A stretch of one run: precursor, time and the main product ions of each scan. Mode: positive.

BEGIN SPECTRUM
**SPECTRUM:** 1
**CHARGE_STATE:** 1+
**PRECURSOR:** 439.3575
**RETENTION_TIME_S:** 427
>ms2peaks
[109.1014, 45]
[119.0856, 33]
[121.1013, 40]
[123.1169, 33]
[159.1167, 23]
[173.1322, 27]
[191.1791, 24]
[235.1687, 27]
[421.3476, 44]
[439.3587, 100]
END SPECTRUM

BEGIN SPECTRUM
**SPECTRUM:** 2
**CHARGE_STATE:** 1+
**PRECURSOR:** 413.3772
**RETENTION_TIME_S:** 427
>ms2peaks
[133.1011, 16]
[147.1166, 17]
[159.1166, 45]
[161.1322, 19]
[173.1322, 24]
[201.1635, 18]
[213.1634, 21]
[255.2102, 18]
[395.3665, 100]
[413.3778, 30]
END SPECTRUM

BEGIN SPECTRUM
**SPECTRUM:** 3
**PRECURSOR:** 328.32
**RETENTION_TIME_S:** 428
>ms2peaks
[100.0761, 43]
[109.1014, 63]
[111.0805, 46]
[111.1170, 100]
[114.0914, 47]
[121.1013, 71]
[135.1167, 60]
[149.1320, 39]
[310.3102, 62]
[328.3205, 51]
END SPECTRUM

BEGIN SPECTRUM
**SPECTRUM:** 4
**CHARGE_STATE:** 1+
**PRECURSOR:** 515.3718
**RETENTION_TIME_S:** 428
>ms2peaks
[133.1012, 22]
[147.1165, 36]
[161.1322, 36]
[173.1321, 25]
[187.1479, 66]
[189.1635, 29]
[191.1791, 100]
[203.1792, 36]
[205.1582, 23]
[395.3300, 39]
END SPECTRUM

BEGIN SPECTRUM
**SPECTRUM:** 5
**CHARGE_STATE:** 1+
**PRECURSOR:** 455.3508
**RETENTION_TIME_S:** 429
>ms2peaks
[109.1014, 39]
[123.1169, 38]
[137.1323, 100]
[147.1165, 26]
[187.1479, 68]
[191.1791, 42]
[215.1425, 36]
[227.1790, 26]
[395.3302, 41]
[437.3406, 53]
END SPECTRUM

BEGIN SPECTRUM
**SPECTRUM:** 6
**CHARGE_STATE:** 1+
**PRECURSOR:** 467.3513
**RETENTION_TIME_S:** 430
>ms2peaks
[109.1014, 40]
[151.1115, 34]
[175.1479, 76]
[187.1479, 100]
[189.1635, 29]
[201.1635, 74]
[215.1790, 20]
[269.2257, 56]
[407.3301, 22]
[467.3505, 44]
END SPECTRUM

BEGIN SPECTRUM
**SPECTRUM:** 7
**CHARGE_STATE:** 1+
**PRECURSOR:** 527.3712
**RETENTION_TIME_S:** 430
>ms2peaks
[109.1014, 34]
[123.1169, 24]
[151.1115, 63]
[175.1479, 70]
[187.1478, 100]
[189.1635, 27]
[201.1634, 63]
[215.1790, 17]
[269.2258, 61]
[407.3313, 17]
END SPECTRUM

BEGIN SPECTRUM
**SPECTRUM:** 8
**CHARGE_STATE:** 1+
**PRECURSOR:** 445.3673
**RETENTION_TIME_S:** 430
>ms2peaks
[107.0858, 48]
[109.1014, 61]
[121.1013, 44]
[145.1011, 42]
[147.1166, 40]
[269.1893, 64]
[287.1997, 55]
[391.3358, 39]
[409.3457, 100]
[427.3561, 98]
END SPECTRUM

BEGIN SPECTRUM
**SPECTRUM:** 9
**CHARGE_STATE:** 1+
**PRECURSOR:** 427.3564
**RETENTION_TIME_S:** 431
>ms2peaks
[107.0858, 38]
[109.1014, 86]
[121.1012, 60]
[133.1012, 34]
[137.1323, 32]
[177.1636, 83]
[189.1634, 43]
[203.1794, 43]
[409.3463, 62]
[427.3582, 100]
END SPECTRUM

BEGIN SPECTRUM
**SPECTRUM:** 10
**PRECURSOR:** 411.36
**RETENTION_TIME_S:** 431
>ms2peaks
[109.1013, 34]
[121.1012, 27]
[145.1010, 27]
[147.1165, 33]
[157.1010, 38]
[159.1167, 54]
[161.1322, 30]
[173.1321, 29]
[393.3511, 100]
[411.3636, 97]
END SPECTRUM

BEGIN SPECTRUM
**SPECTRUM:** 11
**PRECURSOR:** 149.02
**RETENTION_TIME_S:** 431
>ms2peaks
[105.0337, 51]
[121.0285, 15]
[121.1012, 2]
[131.0490, 2]
[149.0232, 100]
END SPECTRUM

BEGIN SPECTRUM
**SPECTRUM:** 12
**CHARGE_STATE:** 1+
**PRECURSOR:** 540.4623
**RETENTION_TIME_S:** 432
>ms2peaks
[110.0967, 10]
[120.0808, 7]
[121.0649, 10]
[126.0914, 21]
[138.0912, 100]
[139.0749, 18]
[156.1017, 70]
[174.1120, 28]
[522.4515, 53]
[540.4633, 33]
END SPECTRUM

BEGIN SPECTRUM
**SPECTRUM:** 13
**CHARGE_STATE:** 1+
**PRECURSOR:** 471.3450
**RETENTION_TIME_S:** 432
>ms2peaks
[107.0858, 26]
[109.1014, 25]
[121.1013, 36]
[123.1170, 22]
[135.1167, 23]
[137.1325, 20]
[161.1316, 33]
[191.1790, 20]
[231.2101, 76]
[471.3445, 100]
END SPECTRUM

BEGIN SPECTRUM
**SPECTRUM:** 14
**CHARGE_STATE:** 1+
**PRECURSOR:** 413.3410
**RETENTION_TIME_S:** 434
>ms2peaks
[107.0857, 22]
[109.1014, 20]
[121.1012, 31]
[135.1167, 94]
[149.1321, 26]
[159.1165, 13]
[163.1478, 42]
[177.1635, 28]
[275.2727, 100]
[395.3690, 19]
END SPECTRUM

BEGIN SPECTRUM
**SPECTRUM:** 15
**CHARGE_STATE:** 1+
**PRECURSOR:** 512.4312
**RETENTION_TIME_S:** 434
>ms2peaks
[110.0968, 7]
[120.0804, 10]
[121.0652, 9]
[126.0914, 23]
[138.0911, 100]
[139.0750, 17]
[156.1016, 72]
[174.1122, 24]
[494.4194, 47]
[512.4314, 29]
END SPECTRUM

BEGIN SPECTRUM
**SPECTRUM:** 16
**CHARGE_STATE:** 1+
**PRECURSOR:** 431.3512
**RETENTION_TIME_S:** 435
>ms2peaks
[107.0857, 18]
[109.1015, 21]
[121.1012, 23]
[123.1169, 15]
[135.1167, 63]
[149.1324, 20]
[163.1480, 29]
[177.1635, 22]
[275.2727, 100]
[413.3354, 24]
END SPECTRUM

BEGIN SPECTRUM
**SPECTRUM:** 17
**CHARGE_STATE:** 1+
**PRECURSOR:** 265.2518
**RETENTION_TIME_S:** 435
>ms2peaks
[107.0856, 42]
[109.1014, 46]
[111.1170, 29]
[121.1012, 56]
[123.1168, 33]
[135.1166, 71]
[149.1323, 52]
[163.1478, 31]
[247.2413, 97]
[265.2517, 100]
END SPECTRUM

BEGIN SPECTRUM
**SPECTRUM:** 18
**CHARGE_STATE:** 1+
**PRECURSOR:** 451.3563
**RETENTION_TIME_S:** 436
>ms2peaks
[109.1013, 34]
[121.1012, 30]
[137.1323, 29]
[175.1478, 32]
[187.1478, 90]
[201.1634, 100]
[203.1790, 50]
[215.1790, 30]
[241.1945, 31]
[391.3349, 57]
END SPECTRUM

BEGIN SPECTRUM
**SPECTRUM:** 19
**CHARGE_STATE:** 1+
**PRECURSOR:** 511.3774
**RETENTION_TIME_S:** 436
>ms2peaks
[109.1014, 38]
[119.0856, 35]
[133.1010, 45]
[147.1166, 43]
[161.1322, 32]
[175.1478, 81]
[187.1478, 61]
[189.1634, 50]
[201.1635, 65]
[203.1791, 100]
END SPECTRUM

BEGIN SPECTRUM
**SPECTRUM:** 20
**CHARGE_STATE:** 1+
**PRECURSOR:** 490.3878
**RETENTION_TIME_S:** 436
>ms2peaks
[107.0857, 7]
[109.1014, 24]
[121.1013, 9]
[149.1320, 10]
[205.1945, 52]
[217.1945, 12]
[223.1682, 8]
[231.2100, 8]
[331.2623, 12]
[427.3563, 100]
END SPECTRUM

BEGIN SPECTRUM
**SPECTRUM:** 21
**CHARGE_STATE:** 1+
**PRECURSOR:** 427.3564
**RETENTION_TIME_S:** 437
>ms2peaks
[107.0857, 30]
[109.1013, 100]
[121.1012, 56]
[123.1167, 28]
[135.1166, 41]
[149.1322, 48]
[205.1947, 98]
[217.1947, 27]
[231.2100, 27]
[427.3569, 76]
END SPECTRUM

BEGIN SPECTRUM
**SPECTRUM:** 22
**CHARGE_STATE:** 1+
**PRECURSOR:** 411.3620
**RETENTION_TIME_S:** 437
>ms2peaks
[107.0857, 35]
[109.1014, 52]
[121.1012, 41]
[123.1168, 38]
[135.1166, 35]
[159.1165, 69]
[161.1322, 62]
[173.1322, 49]
[393.3512, 97]
[411.3622, 100]
END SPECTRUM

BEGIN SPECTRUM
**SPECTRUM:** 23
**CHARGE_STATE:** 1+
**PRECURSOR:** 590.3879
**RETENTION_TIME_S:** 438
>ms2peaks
[133.0862, 12]
[177.1117, 4]
[183.0280, 4]
[211.0242, 5]
[257.0286, 100]
[549.3531, 20]
END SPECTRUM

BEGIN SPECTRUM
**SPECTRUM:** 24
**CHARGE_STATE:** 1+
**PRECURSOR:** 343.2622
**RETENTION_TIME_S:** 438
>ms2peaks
[105.0337, 41]
[109.1013, 5]
[125.0002, 11]
[149.1316, 5]
[163.0750, 57]
[184.0731, 100]
[264.2682, 68]
[283.2426, 28]
[343.2606, 5]
END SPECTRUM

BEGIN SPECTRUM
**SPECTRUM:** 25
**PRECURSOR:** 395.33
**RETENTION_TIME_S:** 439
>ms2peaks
[105.0701, 34]
[109.1015, 42]
[131.0852, 31]
[133.1011, 52]
[145.1010, 89]
[147.1165, 60]
[159.1166, 100]
[173.1322, 38]
[199.1476, 37]
[213.1632, 34]
END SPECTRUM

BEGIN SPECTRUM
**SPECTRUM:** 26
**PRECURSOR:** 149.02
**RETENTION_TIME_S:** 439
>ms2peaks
[105.0337, 47]
[107.0857, 2]
[121.0285, 17]
[121.0395, 2]
[121.1012, 3]
[131.0489, 3]
[149.0231, 100]
END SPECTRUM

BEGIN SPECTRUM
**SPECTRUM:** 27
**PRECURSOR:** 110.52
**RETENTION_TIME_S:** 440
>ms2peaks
[102.0483, 77]
[102.9566, 84]
[106.0155, 100]
END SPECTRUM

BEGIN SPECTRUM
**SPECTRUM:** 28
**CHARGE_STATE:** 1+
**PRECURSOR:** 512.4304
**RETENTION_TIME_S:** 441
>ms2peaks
[110.0965, 11]
[120.0809, 8]
[126.0912, 28]
[138.0912, 100]
[139.0755, 16]
[154.0857, 16]
[156.1016, 64]
[174.1125, 23]
[494.4193, 51]
[512.4348, 27]
END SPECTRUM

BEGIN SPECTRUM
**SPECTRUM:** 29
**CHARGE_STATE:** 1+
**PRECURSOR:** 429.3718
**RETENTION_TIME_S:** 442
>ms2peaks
[107.0856, 35]
[109.1013, 44]
[135.1167, 37]
[147.1167, 37]
[157.1012, 39]
[159.1166, 43]
[253.1944, 36]
[393.3508, 100]
[411.3624, 95]
[429.3704, 38]
END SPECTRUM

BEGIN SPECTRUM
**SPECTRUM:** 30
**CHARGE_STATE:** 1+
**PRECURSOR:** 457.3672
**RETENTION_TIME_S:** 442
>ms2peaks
[123.1169, 14]
[137.1324, 31]
[175.1480, 14]
[243.2103, 42]
[301.2155, 28]
[303.2308, 16]
[393.3506, 14]
[411.3615, 45]
[421.3458, 15]
[439.3564, 100]
END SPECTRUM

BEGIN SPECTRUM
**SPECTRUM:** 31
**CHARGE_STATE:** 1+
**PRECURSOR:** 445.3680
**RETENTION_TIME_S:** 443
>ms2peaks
[109.1014, 60]
[123.1168, 43]
[125.0598, 40]
[133.1012, 39]
[135.1168, 49]
[147.1168, 87]
[149.1325, 38]
[381.3516, 100]
[409.3469, 56]
[427.3556, 66]
END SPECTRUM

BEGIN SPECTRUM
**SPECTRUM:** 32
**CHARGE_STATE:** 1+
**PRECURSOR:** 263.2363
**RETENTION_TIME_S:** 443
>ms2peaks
[109.1014, 55]
[121.1012, 25]
[123.1168, 30]
[133.1009, 35]
[135.1167, 23]
[147.1165, 21]
[163.1482, 20]
[165.1630, 21]
[245.2257, 91]
[263.2360, 100]
END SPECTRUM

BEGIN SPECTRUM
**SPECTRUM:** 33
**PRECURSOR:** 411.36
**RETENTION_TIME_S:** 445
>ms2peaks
[109.0652, 12]
[109.1014, 24]
[121.1016, 15]
[133.1013, 13]
[135.1169, 12]
[147.1169, 17]
[157.1010, 23]
[159.1164, 18]
[393.3517, 34]
[411.3630, 100]
END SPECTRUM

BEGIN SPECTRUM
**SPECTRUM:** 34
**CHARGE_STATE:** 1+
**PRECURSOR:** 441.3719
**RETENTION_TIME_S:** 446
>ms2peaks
[107.0857, 30]
[109.1013, 57]
[121.1012, 34]
[123.1168, 33]
[149.1323, 30]
[203.1791, 100]
[205.1583, 33]
[217.1946, 33]
[423.3613, 38]
[441.3755, 49]
END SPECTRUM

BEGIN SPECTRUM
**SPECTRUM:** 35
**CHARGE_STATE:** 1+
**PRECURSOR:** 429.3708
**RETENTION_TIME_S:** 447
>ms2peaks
[107.0858, 19]
[109.1014, 30]
[123.1168, 20]
[147.1167, 20]
[149.1323, 17]
[157.1006, 22]
[303.2662, 29]
[393.3506, 38]
[411.3629, 63]
[429.3747, 100]
END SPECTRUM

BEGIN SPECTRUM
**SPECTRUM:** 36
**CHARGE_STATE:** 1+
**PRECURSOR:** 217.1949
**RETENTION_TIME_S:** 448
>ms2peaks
[107.0858, 16]
[109.1014, 24]
[121.1012, 34]
[123.1167, 10]
[135.1169, 12]
[147.1164, 26]
[155.0700, 12]
[161.1320, 23]
[173.0814, 15]
[217.1948, 100]
END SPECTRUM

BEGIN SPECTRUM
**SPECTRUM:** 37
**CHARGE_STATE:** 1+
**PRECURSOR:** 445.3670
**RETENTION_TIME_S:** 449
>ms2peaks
[107.0858, 48]
[109.1013, 60]
[121.1012, 49]
[145.1009, 49]
[147.1165, 52]
[269.1897, 55]
[273.1841, 42]
[287.2000, 90]
[409.3454, 58]
[427.3558, 100]
END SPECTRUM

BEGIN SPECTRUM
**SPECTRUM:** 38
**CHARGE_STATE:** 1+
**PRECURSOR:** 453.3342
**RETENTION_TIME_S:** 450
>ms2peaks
[109.1014, 15]
[121.1013, 8]
[123.1169, 12]
[137.1323, 28]
[215.1788, 9]
[243.2103, 9]
[393.3533, 12]
[435.3237, 38]
[435.3691, 13]
[453.3333, 100]
END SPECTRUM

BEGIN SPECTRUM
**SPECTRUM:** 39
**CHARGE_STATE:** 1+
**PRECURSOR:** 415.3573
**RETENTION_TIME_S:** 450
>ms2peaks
[105.0701, 15]
[109.1014, 24]
[119.0857, 15]
[121.0650, 45]
[135.1164, 19]
[157.1010, 15]
[161.0958, 27]
[379.3356, 27]
[397.3452, 70]
[415.3559, 100]
END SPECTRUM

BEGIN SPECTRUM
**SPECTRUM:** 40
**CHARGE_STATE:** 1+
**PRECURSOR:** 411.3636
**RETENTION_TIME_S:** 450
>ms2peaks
[109.1015, 47]
[123.1170, 34]
[133.1013, 32]
[157.1010, 31]
[159.1168, 42]
[161.1324, 31]
[199.1479, 31]
[253.1944, 46]
[393.3514, 95]
[411.3634, 100]
END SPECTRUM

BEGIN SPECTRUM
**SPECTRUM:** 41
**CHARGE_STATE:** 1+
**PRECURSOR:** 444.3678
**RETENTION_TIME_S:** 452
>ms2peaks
[109.1014, 14]
[111.1170, 6]
[115.0755, 8]
[123.1168, 9]
[125.0597, 100]
[137.1324, 5]
[143.0701, 65]
[267.2678, 7]
END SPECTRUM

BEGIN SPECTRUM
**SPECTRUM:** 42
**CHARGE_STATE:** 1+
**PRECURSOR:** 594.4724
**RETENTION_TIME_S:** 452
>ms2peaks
[109.1012, 15]
[121.1012, 13]
[135.1166, 20]
[147.1167, 40]
[149.1325, 12]
[161.1324, 30]
[175.1476, 17]
[189.1630, 13]
[203.1796, 11]
[397.3824, 100]
END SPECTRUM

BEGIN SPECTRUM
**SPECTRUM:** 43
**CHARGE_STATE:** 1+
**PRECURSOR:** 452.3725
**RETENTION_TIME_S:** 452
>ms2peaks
[109.1013, 4]
[154.1226, 8]
[155.1062, 10]
[196.1330, 15]
[404.3524, 14]
[416.3501, 7]
[434.3623, 100]
END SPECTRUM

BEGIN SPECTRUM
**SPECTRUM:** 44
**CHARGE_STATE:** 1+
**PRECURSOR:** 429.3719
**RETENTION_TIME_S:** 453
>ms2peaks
[107.0857, 45]
[109.1015, 56]
[135.1167, 40]
[147.1165, 52]
[159.1171, 51]
[221.1532, 43]
[253.1940, 43]
[393.3502, 98]
[411.3628, 100]
[429.3685, 84]
END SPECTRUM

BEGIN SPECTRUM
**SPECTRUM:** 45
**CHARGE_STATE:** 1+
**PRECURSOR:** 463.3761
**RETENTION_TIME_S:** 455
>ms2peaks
[109.1014, 70]
[121.1013, 53]
[135.1169, 62]
[145.1011, 55]
[147.1169, 65]
[149.1322, 57]
[159.1167, 52]
[161.1321, 43]
[409.3433, 46]
[427.3567, 100]
END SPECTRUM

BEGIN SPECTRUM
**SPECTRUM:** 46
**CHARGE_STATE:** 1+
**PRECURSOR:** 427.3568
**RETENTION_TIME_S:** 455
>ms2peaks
[109.1013, 30]
[123.1168, 24]
[145.1010, 36]
[147.1166, 37]
[159.1167, 39]
[161.1322, 24]
[241.1943, 26]
[381.3507, 100]
[409.3452, 32]
[427.3563, 58]
END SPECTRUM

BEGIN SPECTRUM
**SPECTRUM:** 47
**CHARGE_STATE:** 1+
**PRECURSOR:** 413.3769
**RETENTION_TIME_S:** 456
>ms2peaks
[133.1010, 21]
[145.1009, 25]
[147.1165, 29]
[159.1166, 83]
[161.1321, 45]
[173.1322, 37]
[199.1478, 23]
[213.1634, 27]
[255.2101, 28]
[395.3663, 100]
END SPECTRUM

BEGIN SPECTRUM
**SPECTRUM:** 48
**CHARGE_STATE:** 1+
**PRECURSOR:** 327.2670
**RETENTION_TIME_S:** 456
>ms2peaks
[107.0856, 53]
[109.1014, 89]
[121.1012, 100]
[123.1169, 35]
[133.1011, 54]
[135.1170, 30]
[175.1480, 48]
[205.1585, 52]
[241.1947, 34]
[327.2680, 95]
END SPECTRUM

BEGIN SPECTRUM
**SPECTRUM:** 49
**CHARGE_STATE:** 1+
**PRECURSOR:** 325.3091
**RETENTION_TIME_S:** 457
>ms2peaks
[107.0858, 66]
[109.1012, 63]
[121.1012, 75]
[125.0960, 73]
[135.1168, 97]
[139.1115, 90]
[149.1323, 100]
[153.1271, 77]
[163.1477, 93]
[177.1637, 66]
END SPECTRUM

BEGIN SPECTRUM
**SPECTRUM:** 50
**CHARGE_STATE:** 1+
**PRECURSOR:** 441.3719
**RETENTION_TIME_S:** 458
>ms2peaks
[109.1014, 43]
[121.1010, 35]
[123.1168, 31]
[135.1166, 36]
[175.1477, 32]
[201.1632, 31]
[231.2102, 31]
[405.3508, 54]
[423.3630, 100]
[441.3748, 33]
END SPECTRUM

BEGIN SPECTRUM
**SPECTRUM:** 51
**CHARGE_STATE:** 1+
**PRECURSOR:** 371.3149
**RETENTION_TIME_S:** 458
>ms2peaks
[101.0600, 56]
[111.0442, 88]
[129.0546, 100]
[147.0650, 31]
END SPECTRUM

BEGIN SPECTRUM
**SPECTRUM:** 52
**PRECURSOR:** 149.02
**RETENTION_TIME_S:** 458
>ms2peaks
[105.0337, 10]
[107.0856, 1]
[111.0439, 1]
[121.0285, 16]
[121.0393, 2]
[121.1011, 1]
[131.0489, 1]
[149.0231, 100]
END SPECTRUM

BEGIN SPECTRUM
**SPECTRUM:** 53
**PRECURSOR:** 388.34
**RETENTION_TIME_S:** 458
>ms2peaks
[101.0600, 33]
[111.0442, 63]
[129.0546, 100]
[147.0650, 54]
END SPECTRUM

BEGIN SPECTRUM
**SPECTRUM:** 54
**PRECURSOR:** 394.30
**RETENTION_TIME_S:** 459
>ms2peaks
[149.0231, 22]
[150.0265, 33]
[151.0282, 25]
[152.0311, 6]
[195.2076, 3]
[282.1745, 6]
[308.2751, 4]
[394.3005, 100]
END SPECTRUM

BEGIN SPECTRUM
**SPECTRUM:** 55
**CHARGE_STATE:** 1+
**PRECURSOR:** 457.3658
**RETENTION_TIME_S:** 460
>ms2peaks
[107.0859, 45]
[109.1014, 74]
[121.1012, 61]
[135.1168, 39]
[161.1324, 42]
[175.1479, 45]
[311.2726, 53]
[405.3513, 62]
[423.3613, 100]
[457.3672, 55]
END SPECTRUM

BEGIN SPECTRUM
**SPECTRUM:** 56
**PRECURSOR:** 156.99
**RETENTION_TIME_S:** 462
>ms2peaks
[115.9642, 100]
[133.9747, 17]
END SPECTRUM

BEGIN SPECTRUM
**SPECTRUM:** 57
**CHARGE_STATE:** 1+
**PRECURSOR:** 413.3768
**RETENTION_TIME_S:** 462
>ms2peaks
[109.1014, 31]
[147.1166, 34]
[159.1166, 83]
[161.1322, 48]
[173.1321, 31]
[199.1481, 26]
[213.1635, 31]
[255.2101, 27]
[301.1404, 36]
[395.3683, 100]
END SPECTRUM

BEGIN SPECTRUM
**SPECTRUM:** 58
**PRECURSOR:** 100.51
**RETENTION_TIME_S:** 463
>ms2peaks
[100.0760, 100]
[100.1124, 5]
[100.9571, 1]
END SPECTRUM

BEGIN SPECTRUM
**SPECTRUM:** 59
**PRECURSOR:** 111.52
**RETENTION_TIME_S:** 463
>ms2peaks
[100.9571, 100]
[102.9566, 68]
[104.9519, 27]
[106.0151, 22]
[107.0128, 18]
END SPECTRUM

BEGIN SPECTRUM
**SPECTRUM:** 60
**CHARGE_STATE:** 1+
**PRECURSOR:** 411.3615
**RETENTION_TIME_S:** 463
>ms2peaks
[109.1013, 18]
[147.1166, 16]
[157.1008, 38]
[159.1166, 22]
[171.1166, 15]
[211.1476, 14]
[239.1795, 12]
[253.1949, 20]
[393.3512, 100]
[411.3635, 99]
END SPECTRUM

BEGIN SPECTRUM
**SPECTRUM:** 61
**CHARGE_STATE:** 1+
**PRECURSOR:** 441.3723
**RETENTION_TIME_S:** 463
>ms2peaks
[107.0857, 36]
[109.1014, 70]
[121.1013, 52]
[123.1167, 39]
[135.1167, 62]
[191.1793, 39]
[231.2101, 41]
[405.3515, 47]
[423.3619, 73]
[441.3770, 100]
END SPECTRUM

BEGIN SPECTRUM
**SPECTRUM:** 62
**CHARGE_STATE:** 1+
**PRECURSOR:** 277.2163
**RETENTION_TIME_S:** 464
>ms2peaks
[107.0857, 36]
[109.1015, 12]
[119.0856, 25]
[121.1015, 28]
[133.1009, 22]
[135.1166, 37]
[149.1325, 26]
[161.1321, 24]
[165.1267, 12]
[277.2160, 100]
END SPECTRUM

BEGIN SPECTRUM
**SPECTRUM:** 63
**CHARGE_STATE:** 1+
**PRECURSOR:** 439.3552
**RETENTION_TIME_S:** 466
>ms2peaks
[109.1015, 27]
[121.1013, 22]
[123.1169, 19]
[133.1011, 16]
[149.1323, 14]
[177.1269, 22]
[189.1635, 26]
[207.1749, 20]
[421.3450, 54]
[439.3566, 100]
END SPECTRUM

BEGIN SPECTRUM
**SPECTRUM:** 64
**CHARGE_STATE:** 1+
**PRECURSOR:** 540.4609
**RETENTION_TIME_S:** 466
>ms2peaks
[110.0967, 10]
[120.0809, 9]
[121.0649, 10]
[126.0913, 19]
[138.0912, 100]
[139.0754, 16]
[156.1017, 74]
[174.1123, 28]
[522.4507, 51]
[540.4620, 31]
END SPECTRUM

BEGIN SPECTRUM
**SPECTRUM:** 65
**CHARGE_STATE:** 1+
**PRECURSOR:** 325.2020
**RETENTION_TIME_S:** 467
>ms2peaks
[116.9721, 47]
[139.9878, 100]
[191.1061, 12]
[287.1993, 4]
[307.1908, 12]
END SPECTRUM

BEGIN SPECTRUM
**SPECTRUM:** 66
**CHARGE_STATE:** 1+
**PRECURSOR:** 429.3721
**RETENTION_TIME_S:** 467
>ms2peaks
[109.1013, 5]
[123.1168, 3]
[147.1164, 3]
[157.1007, 4]
[159.1167, 6]
[175.1115, 8]
[253.1940, 4]
[393.3507, 14]
[411.3611, 21]
[429.3720, 100]
END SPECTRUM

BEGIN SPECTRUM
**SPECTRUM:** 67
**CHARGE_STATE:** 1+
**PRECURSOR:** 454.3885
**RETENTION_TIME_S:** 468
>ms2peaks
[154.1224, 6]
[155.1064, 9]
[196.1329, 14]
[406.3671, 14]
[418.3669, 10]
[436.3777, 100]
END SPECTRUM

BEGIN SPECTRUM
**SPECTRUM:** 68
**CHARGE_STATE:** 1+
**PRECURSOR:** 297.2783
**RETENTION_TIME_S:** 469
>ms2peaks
[107.0857, 46]
[109.1014, 55]
[111.0805, 34]
[111.1170, 46]
[121.1012, 96]
[135.1168, 100]
[149.1323, 70]
[163.1478, 50]
[247.2415, 85]
[265.2523, 40]
END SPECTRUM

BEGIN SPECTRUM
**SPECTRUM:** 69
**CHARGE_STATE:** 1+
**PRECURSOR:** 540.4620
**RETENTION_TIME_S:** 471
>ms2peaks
[110.0967, 11]
[120.0809, 9]
[121.0651, 12]
[126.0913, 25]
[138.0912, 100]
[139.0751, 15]
[156.1017, 69]
[174.1123, 24]
[522.4510, 57]
[540.4627, 32]
END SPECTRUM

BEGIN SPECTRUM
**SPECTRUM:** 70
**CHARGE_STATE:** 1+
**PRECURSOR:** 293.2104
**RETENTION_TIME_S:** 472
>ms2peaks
[119.0856, 5]
[149.0962, 7]
[151.1115, 100]
[159.1169, 6]
[163.1113, 15]
[177.1273, 14]
[223.1326, 11]
[275.2001, 11]
[293.2102, 18]
END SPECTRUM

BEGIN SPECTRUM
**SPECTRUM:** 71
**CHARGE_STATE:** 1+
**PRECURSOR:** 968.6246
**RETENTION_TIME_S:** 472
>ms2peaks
[203.0524, 7]
[278.1719, 20]
[363.2514, 4]
[373.1824, 46]
[448.3024, 57]
[543.3125, 100]
[618.4321, 73]
[713.4447, 38]
[968.6282, 51]
END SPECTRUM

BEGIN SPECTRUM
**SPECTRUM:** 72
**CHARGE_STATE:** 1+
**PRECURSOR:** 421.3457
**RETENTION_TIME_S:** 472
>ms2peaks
[109.1013, 5]
[121.1013, 8]
[159.1167, 7]
[173.1322, 28]
[175.1481, 14]
[191.1790, 9]
[199.1478, 7]
[217.1584, 100]
[403.3349, 5]
[421.3470, 7]
END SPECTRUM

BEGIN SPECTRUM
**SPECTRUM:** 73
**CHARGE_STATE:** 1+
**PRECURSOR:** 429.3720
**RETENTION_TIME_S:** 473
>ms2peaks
[107.0857, 18]
[109.1014, 23]
[135.1165, 18]
[147.1166, 21]
[157.1009, 22]
[159.1165, 20]
[175.1114, 19]
[393.3510, 58]
[411.3611, 60]
[429.3719, 100]
END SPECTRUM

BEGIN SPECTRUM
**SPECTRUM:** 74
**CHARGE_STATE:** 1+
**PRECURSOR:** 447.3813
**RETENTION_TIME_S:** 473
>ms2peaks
[109.1015, 16]
[145.1014, 18]
[147.1171, 21]
[157.1011, 28]
[159.1165, 39]
[173.1320, 18]
[175.1117, 16]
[253.1941, 19]
[393.3509, 100]
[411.3609, 36]
END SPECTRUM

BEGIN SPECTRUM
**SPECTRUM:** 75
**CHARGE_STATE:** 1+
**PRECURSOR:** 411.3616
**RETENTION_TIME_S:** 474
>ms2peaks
[109.1013, 20]
[145.1009, 24]
[147.1165, 19]
[157.1009, 37]
[159.1165, 34]
[173.1320, 17]
[175.1115, 29]
[253.1942, 22]
[393.3508, 70]
[411.3614, 100]
END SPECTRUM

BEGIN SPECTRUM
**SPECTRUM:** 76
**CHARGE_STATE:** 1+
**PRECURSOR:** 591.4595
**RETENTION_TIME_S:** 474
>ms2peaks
[195.0990, 32]
[221.1149, 3]
[235.1312, 3]
[317.2101, 4]
[335.2185, 60]
[411.3625, 4]
[591.4600, 100]
END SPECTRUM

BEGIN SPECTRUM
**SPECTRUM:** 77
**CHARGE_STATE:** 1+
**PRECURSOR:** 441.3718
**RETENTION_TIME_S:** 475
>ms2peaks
[109.1013, 71]
[121.1011, 51]
[123.1167, 51]
[133.1010, 40]
[203.1792, 70]
[205.1583, 51]
[217.1953, 44]
[221.1903, 50]
[423.3615, 100]
[441.3704, 54]
END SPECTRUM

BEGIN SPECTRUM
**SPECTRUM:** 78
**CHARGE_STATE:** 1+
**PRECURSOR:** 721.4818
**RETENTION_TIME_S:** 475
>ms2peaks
[189.1122, 3]
[211.0935, 17]
[227.1275, 4]
[249.1098, 2]
[412.0070, 2]
[437.2157, 16]
[511.3950, 2]
[533.3799, 33]
[583.6745, 2]
[721.4856, 100]
END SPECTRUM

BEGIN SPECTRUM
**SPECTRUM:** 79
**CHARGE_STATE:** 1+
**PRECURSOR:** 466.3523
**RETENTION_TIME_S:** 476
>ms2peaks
[105.0337, 18]
[149.0596, 96]
[163.0751, 18]
[269.2470, 17]
[283.2626, 100]
END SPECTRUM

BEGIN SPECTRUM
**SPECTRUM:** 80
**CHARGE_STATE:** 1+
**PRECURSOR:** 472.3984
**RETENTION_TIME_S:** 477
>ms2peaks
[109.1014, 14]
[111.1170, 8]
[113.0598, 4]
[115.0756, 8]
[123.1169, 9]
[125.0597, 100]
[137.1324, 5]
[143.0701, 67]
END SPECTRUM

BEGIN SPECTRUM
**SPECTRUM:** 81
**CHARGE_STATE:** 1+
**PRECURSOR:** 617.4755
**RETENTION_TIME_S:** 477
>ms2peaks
[195.0991, 27]
[221.1156, 3]
[317.2102, 5]
[333.1666, 13]
[335.2184, 57]
[617.4759, 100]
END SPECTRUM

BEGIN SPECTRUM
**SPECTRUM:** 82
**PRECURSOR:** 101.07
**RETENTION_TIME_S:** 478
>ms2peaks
[101.0611, 13]
[101.0712, 100]
[101.0792, 25]
[101.1078, 4]
END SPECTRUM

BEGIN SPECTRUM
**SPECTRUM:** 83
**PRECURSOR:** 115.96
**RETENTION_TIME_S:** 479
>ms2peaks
[100.9958, 77]
[111.8424, 100]
END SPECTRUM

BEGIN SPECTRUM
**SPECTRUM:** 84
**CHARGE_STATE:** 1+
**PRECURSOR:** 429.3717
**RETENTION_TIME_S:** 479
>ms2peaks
[109.1014, 38]
[123.1169, 30]
[145.1010, 30]
[157.1011, 37]
[159.1166, 32]
[175.1115, 43]
[253.1944, 31]
[393.3508, 64]
[411.3612, 100]
[429.3716, 38]
END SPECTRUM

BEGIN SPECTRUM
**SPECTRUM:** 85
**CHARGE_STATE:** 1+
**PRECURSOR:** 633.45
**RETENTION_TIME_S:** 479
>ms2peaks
[207.0995, 2]
[209.0778, 3]
[211.0937, 37]
[251.1243, 2]
[445.3428, 12]
[633.4448, 100]
END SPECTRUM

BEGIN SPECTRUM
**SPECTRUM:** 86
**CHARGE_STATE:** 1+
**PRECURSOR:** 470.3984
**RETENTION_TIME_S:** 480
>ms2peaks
[159.1164, 15]
[175.1114, 24]
[217.1583, 17]
[229.1583, 17]
[257.1892, 16]
[271.2054, 22]
[357.3142, 22]
[393.3508, 27]
[411.3611, 100]
[429.3715, 43]
END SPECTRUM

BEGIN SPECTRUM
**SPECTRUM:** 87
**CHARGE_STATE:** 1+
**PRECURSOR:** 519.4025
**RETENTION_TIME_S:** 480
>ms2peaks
[235.1300, 100]
[319.2233, 17]
[519.4012, 41]
END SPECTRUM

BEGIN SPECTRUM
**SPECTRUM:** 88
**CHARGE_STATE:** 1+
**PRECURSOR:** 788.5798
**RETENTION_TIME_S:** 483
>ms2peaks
[115.0867, 100]
[184.0732, 5]
[223.0741, 9]
[305.2947, 4]
[333.2889, 16]
[351.2997, 25]
[458.3043, 5]
[459.2883, 16]
[476.3140, 5]
[477.2991, 7]
END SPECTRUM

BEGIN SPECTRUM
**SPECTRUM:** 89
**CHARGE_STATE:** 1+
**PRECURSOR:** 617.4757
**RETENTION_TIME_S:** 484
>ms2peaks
[195.0988, 8]
[221.1141, 5]
[235.1292, 2]
[317.2088, 1]
[319.2245, 4]
[321.2402, 2]
[333.1666, 34]
[335.2183, 30]
[599.4684, 4]
[617.4705, 100]
END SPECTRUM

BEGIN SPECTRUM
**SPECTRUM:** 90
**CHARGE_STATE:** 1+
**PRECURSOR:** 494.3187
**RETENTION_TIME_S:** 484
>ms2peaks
[253.0417, 39]
[309.1042, 89]
[365.1668, 100]
[421.2287, 5]
END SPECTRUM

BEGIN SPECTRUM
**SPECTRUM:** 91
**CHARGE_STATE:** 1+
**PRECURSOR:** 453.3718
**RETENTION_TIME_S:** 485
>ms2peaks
[109.1013, 37]
[123.1168, 40]
[137.1322, 100]
[175.1478, 21]
[201.1634, 20]
[203.1791, 33]
[213.1633, 26]
[215.1790, 29]
[243.2102, 33]
[393.3507, 56]
END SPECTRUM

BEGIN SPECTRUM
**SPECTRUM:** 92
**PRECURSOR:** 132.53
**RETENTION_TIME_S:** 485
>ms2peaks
[101.0114, 6]
[105.0701, 4]
[115.9642, 11]
[117.9596, 100]
[118.9676, 21]
END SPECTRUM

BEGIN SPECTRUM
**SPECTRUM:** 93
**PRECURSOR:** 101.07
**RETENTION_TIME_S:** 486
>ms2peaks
[100.9572, 2]
[101.0347, 2]
[101.0713, 100]
[101.0792, 21]
[101.1077, 6]
END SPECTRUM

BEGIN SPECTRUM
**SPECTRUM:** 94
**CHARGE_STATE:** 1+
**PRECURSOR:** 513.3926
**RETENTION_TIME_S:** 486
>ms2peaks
[119.0853, 7]
[135.1167, 8]
[189.1634, 47]
[191.1790, 51]
[201.1630, 10]
[203.1791, 100]
[217.1947, 7]
[231.2100, 7]
[263.2000, 7]
[393.3508, 12]
END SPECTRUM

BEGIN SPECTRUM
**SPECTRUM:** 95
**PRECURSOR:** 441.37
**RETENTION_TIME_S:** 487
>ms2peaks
[107.0857, 39]
[109.1013, 74]
[121.1012, 73]
[123.1168, 55]
[133.1010, 38]
[135.1166, 47]
[137.1323, 39]
[149.1323, 36]
[245.2259, 38]
[441.3718, 100]
END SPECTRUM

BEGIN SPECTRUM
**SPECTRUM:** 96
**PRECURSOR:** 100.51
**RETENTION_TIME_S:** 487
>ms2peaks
[100.0760, 100]
[100.1124, 8]
[100.9567, 1]
END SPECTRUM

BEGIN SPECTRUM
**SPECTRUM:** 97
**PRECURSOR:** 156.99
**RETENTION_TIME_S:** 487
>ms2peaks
[115.9641, 100]
[133.9746, 19]
END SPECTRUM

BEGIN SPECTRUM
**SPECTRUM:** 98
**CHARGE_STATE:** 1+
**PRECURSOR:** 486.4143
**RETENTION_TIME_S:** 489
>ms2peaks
[109.1013, 14]
[111.1170, 5]
[115.0756, 9]
[123.1167, 5]
[125.0597, 100]
[143.0699, 60]
[219.0617, 6]
END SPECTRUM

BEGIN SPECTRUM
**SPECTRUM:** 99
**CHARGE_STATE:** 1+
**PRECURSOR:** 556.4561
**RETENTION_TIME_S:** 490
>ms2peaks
[101.0600, 14]
[129.0546, 11]
[149.0960, 22]
[163.1116, 17]
[167.1064, 46]
[181.1221, 7]
[191.1063, 32]
[209.1169, 100]
[227.1279, 7]
[521.4181, 8]
END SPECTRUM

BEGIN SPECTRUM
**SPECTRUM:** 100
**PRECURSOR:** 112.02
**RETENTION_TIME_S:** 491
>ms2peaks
[100.9573, 100]
[104.9520, 32]
[107.0128, 27]
END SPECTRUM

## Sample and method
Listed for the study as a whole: Homo sapiens, Felis catus
Acquired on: qExactive
Study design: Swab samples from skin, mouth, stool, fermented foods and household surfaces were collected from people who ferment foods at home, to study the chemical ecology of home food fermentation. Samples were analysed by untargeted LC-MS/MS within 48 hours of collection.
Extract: 70% methanol swab extract
Method: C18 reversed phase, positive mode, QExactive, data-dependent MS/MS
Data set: Fermentation Festival Samples GNPS
MassIVE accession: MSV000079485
